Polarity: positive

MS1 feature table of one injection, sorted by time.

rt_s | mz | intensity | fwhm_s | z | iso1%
343 | 665.287 | 5.3e1 | 7 | - | -
344 | 207.066 | 4.1e1 | 7 | - | -
344 | 186.961 | 8.0e1 | 10 | - | -
345 | 369.122 | 9.2e1 | 8 | 1 | 22
345 | 809.336 | 8.4e1 | 7 | 1 | 51
345 | 309.228 | 5.2e1 | 8 | - | -
348 | 809.323 | 9.0e1 | 5 | - | -
349 | 154.992 | 4.2e1 | 14 | - | -
354 | 467.072 | 3.4e1 | 6 | - | -
354 | 875.286 | 7.5e1 | 3 | 1 | 45
354 | 536.043 | 4.5e1 | 8 | - | -
354 | 502.083 | 4.3e1 | 5 | 1 | 30
355 | 252.109 | 1.2e2 | 9 | - | -
355 | 422.125 | 9.8e1 | 7 | - | -
355 | 516.081 | 3.9e1 | 5 | - | -
355 | 434.078 | 7.3e1 | 7 | - | -
355 | 454.087 | 3.9e1 | 6 | - | -
355 | 531.047 | 3.3e1 | 5 | - | -
356 | 548.050 | 3.5e1 | 4 | - | -
357 | 619.283 | 3.0e1 | 5 | 1 | 60
358 | 875.297 | 3.5e1 | 2 | - | -
359 | 635.277 | 5.1e1 | 7 | - | -
360 | 102.015 | 5.9e1 | 12 | - | -
361 | 325.107 | 4.4e1 | 8 | 1 | 33
362 | 141.960 | 7.6e1 | 27 | - | -
362 | 369.123 | 3.2e1 | 8 | - | -
363 | 169.980 | 3.0e1 | 15 | - | -
367 | 143.041 | 3.1e1 | 27 | - | -
374 | 154.991 | 4.6e1 | 27 | - | -
376 | 130.968 | 1.1e2 | 313 | - | -
378 | 182.974 | 3.8e1 | 7 | - | -
381 | 596.122 | 4.1e1 | 10 | - | -
381 | 525.202 | 7.7e1 | 7 | - | -
382 | 191.145 | 3.9e1 | 8 | - | -
385 | 111.984 | 4.6e1 | 15 | - | -
386 | 186.959 | 1.1e2 | 86 | - | -
388 | 154.990 | 5.1e1 | 14 | - | -
388 | 159.968 | 3.1e1 | 6 | - | -
389 | 171.995 | 3.1e1 | 16 | - | -
394 | 141.959 | 6.5e1 | 6 | - | -
394 | 169.983 | 3.0e1 | 4 | - | -
398 | 143.041 | 3.1e1 | 10 | - | -
398 | 169.980 | 4.1e1 | 7 | - | -
401 | 154.989 | 4.9e1 | 4 | - | -
408 | 159.967 | 3.3e1 | 22 | - | -
411 | 169.978 | 3.1e1 | 8 | - | -
412 | 154.989 | 5.1e1 | 6 | - | -
415 | 143.042 | 3.1e1 | 9 | - | -
420 | 169.979 | 3.4e1 | 16 | - | -
426 | 128.953 | 9.3e1 | 166 | - | -
427 | 141.963 | 7.2e1 | 5 | - | -
427 | 154.990 | 5.1e1 | 28 | - | -
427 | 156.972 | 3.2e1 | 23 | - | -
433 | 171.993 | 3.2e1 | 13 | - | -
437 | 182.980 | 4.1e1 | 5 | - | -
438 | 111.984 | 4.3e1 | 32 | - | -
440 | 169.979 | 4.1e1 | 15 | - | -
441 | 159.968 | 3.1e1 | 25 | - | -
442 | 141.961 | 8.0e1 | 71 | - | -
449 | 182.979 | 4.7e1 | 7 | - | -
452 | 102.017 | 4.6e1 | 4 | - | -
455 | 141.962 | 7.3e1 | 32 | - | -
458 | 169.979 | 3.5e1 | 7 | - | -
459 | 149.955 | 3.1e1 | 10 | - | -
460 | 139.990 | 3.3e1 | 12 | - | -
460 | 111.987 | 5.0e1 | 11 | - | -
461 | 141.960 | 6.6e1 | 4 | - | -
461 | 115.968 | 3.3e1 | 25 | - | -
463 | 102.016 | 5.0e1 | 9 | - | -
463 | 159.966 | 3.1e1 | 9 | - | -
464 | 186.959 | 1.1e2 | 106 | - | -
466 | 102.013 | 4.5e1 | 19 | - | -
468 | 154.994 | 4.3e1 | 6 | - | -
472 | 184.978 | 3.3e1 | 5 | - | -
472 | 156.972 | 3.1e1 | 4 | - | -
476 | 102.018 | 4.2e1 | 6 | - | -
477 | 149.956 | 3.4e1 | 15 | - | -
477 | 482.220 | 3.4e1 | 4 | - | -
478 | 111.985 | 5.3e1 | 30 | - | -
478 | 156.970 | 3.3e1 | 6 | - | -
480 | 128.953 | 9.1e1 | 19 | - | -
483 | 128.953 | 8.8e1 | 16 | - | -
485 | 158.004 | 1.2e2 | 286 | - | -
485 | 159.965 | 3.1e1 | 9 | - | -
488 | 182.978 | 3.6e1 | 5 | - | -
488 | 141.961 | 7.8e1 | 28 | - | -
491 | 228.198 | 5.4e1 | 11 | - | -
493 | 182.982 | 3.9e1 | 5 | - | -
494 | 159.966 | 3.2e1 | 7 | - | -
499 | 159.963 | 3.3e1 | 7 | - | -
502 | 154.991 | 5.4e1 | 56 | - | -
503 | 171.996 | 3.4e1 | 11 | - | -
503 | 149.956 | 3.3e1 | 4 | - | -
505 | 102.016 | 4.0e1 | 4 | - | -
510 | 130.009 | 8.2e1 | 218 | - | -
513 | 169.978 | 3.6e1 | 21 | - | -
516 | 111.985 | 4.8e1 | 17 | - | -
519 | 130.010 | 8.2e1 | 206 | - | -
520 | 149.954 | 3.2e1 | 7 | - | -
524 | 139.989 | 3.1e1 | 23 | - | -
